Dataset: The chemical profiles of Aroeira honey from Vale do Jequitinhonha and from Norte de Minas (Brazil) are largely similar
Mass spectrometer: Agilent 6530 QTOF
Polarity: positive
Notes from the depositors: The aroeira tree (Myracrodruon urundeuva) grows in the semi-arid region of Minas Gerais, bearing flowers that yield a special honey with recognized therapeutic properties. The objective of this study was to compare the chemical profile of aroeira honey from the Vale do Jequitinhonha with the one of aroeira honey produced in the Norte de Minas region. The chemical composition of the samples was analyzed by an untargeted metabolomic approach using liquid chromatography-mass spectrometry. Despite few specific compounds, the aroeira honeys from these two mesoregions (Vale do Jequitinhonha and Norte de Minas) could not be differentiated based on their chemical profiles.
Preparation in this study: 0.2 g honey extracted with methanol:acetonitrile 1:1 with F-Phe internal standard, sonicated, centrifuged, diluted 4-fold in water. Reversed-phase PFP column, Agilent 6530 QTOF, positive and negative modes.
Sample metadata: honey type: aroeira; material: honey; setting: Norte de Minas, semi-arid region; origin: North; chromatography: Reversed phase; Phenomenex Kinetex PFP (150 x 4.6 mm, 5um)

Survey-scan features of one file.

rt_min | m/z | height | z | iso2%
11.41 | 355.099 | 3.5e4 | 1 | 21
11.41 | 251.019 | 2.1e4 | 1 | -
11.41 | 393.059 | 1.4e4 | 1 | -
11.41 | 537.142 | 1.1e4 | 1 | 9
11.41 | 387.050 | 7.1e3 | 1 | 19
11.42 | 375.144 | 1.1e4 | 1 | 17
11.42 | 235.041 | 7.8e3 | - | -
11.42 | 262.013 | 7.5e3 | - | -
11.42 | 246.040 | 6.0e3 | - | -
11.43 | 193.116 | 1.1e4 | 1 | -
11.43 | 413.264 | 1.0e4 | - | -
11.43 | 211.030 | 8.3e3 | 1 | 16
11.44 | 130.061 | 6.2e3 | 1 | -
11.45 | 265.093 | 1.1e4 | - | -
11.47 | 371.163 | 7.3e3 | 1 | 18
11.48 | 218.207 | 5.7e3 | - | -
11.49 | 118.061 | 2.5e5 | 1 | -
11.49 | 146.056 | 1.1e5 | 1 | 1
11.49 | 117.053 | 2.0e4 | - | -
11.49 | 106.061 | 5.9e3 | - | -
11.51 | 281.171 | 1.5e4 | 1 | -
11.54 | 347.081 | 5.4e3 | - | -
11.56 | 331.102 | 5.8e3 | 1 | -
11.56 | 314.134 | 2.7e4 | 1 | 4
11.56 | 268.128 | 9.7e3 | 1 | -
11.57 | 139.002 | 1.1e4 | - | -
11.57 | 225.016 | 6.5e3 | - | -
11.58 | 415.160 | 4.2e4 | 1 | 6
11.58 | 399.182 | 2.5e4 | 1 | 24
11.58 | 233.071 | 2.1e4 | - | -
11.58 | 125.092 | 1.8e4 | 1 | -
11.58 | 243.027 | 8.7e3 | 1 | 19
11.59 | 227.055 | 4.7e4 | 1 | 3
11.59 | 211.087 | 2.2e4 | - | -
11.59 | 209.044 | 1.1e4 | 1 | -
11.59 | 437.141 | 7.9e3 | 1 | -
11.59 | 107.072 | 6.2e3 | - | -
11.63 | 107.075 | 5.7e3 | - | -
11.68 | 211.061 | 9.0e3 | - | -
11.68 | 109.097 | 6.1e3 | 1 | -
11.72 | 130.118 | 1.8e4 | 1 | -
11.73 | 277.129 | 9.4e3 | 1 | -
11.73 | 107.069 | 6.0e3 | - | -
11.77 | 106.061 | 5.7e3 | - | -
11.77 | 293.124 | 1.5e4 | 1 | -
11.80 | 190.997 | 9.2e4 | 1 | 2
11.80 | 135.040 | 7.5e4 | 1 | -
11.80 | 343.045 | 4.9e4 | 1 | 4
11.80 | 327.067 | 1.8e4 | 1 | 18
11.80 | 216.046 | 1.2e4 | - | -
11.80 | 247.996 | 9.6e3 | 1 | -
11.80 | 237.002 | 9.6e3 | - | -
11.80 | 309.126 | 8.3e3 | 1 | -
11.80 | 250.035 | 6.3e3 | - | -
11.80 | 234.057 | 5.8e3 | - | -
11.81 | 109.061 | 2.4e4 | 1 | -
11.81 | 153.050 | 1.2e4 | 1 | -
11.81 | 495.093 | 8.5e3 | 1 | -
11.83 | 321.120 | 1.0e4 | 1 | -
11.83 | 283.081 | 5.7e3 | - | -
11.84 | 267.115 | 2.4e4 | 1 | -
11.87 | 137.055 | 6.5e3 | - | -
11.88 | 345.148 | 1.2e4 | 1 | -
11.89 | 121.047 | 5.9e3 | - | -
11.92 | 347.080 | 5.7e3 | - | -
11.93 | 293.125 | 5.4e3 | - | -
11.96 | 309.126 | 9.2e3 | 1 | -
11.97 | 122.094 | 2.7e4 | - | -
11.97 | 347.115 | 7.3e3 | 1 | -
11.97 | 315.145 | 6.5e3 | 1 | -
11.98 | 375.194 | 8.9e3 | 1 | -
11.98 | 106.061 | 7.0e3 | - | -
11.99 | 333.101 | 7.6e4 | - | -
11.99 | 323.135 | 7.1e4 | 1 | 4
11.99 | 132.076 | 1.0e4 | 1 | -
11.99 | 305.124 | 7.1e3 | 1 | -
11.99 | 345.117 | 5.4e3 | - | -
11.99 | 351.091 | 5.3e3 | - | -
11.99 | 178.082 | 1.6e4 | 1 | -
11.99 | 277.129 | 1.3e4 | 1 | -
12.01 | 334.103 | 1.6e4 | - | -
12.02 | 335.134 | 1.0e4 | 1 | -
12.02 | 135.039 | 1.0e4 | - | -
12.02 | 267.058 | 9.9e3 | - | -
12.02 | 367.160 | 6.8e3 | - | -
12.03 | 377.109 | 9.7e3 | - | -
12.05 | 149.023 | 1.7e4 | - | -
12.06 | 141.958 | 2.3e4 | 1 | 14
12.08 | 279.158 | 9.2e3 | - | -
12.08 | 211.094 | 8.2e3 | 1 | -
12.09 | 267.062 | 2.2e4 | 1 | 6
12.10 | 308.088 | 3.3e4 | 1 | 6
12.11 | 125.986 | 1.9e4 | - | -
12.11 | 110.008 | 1.2e4 | - | -
12.11 | 355.128 | 1.2e4 | - | -
12.12 | 301.141 | 1.2e4 | - | -
12.12 | 122.096 | 1.1e4 | 1 | -
12.14 | 128.951 | 8.9e3 | - | -
12.15 | 172.976 | 8.2e3 | - | -
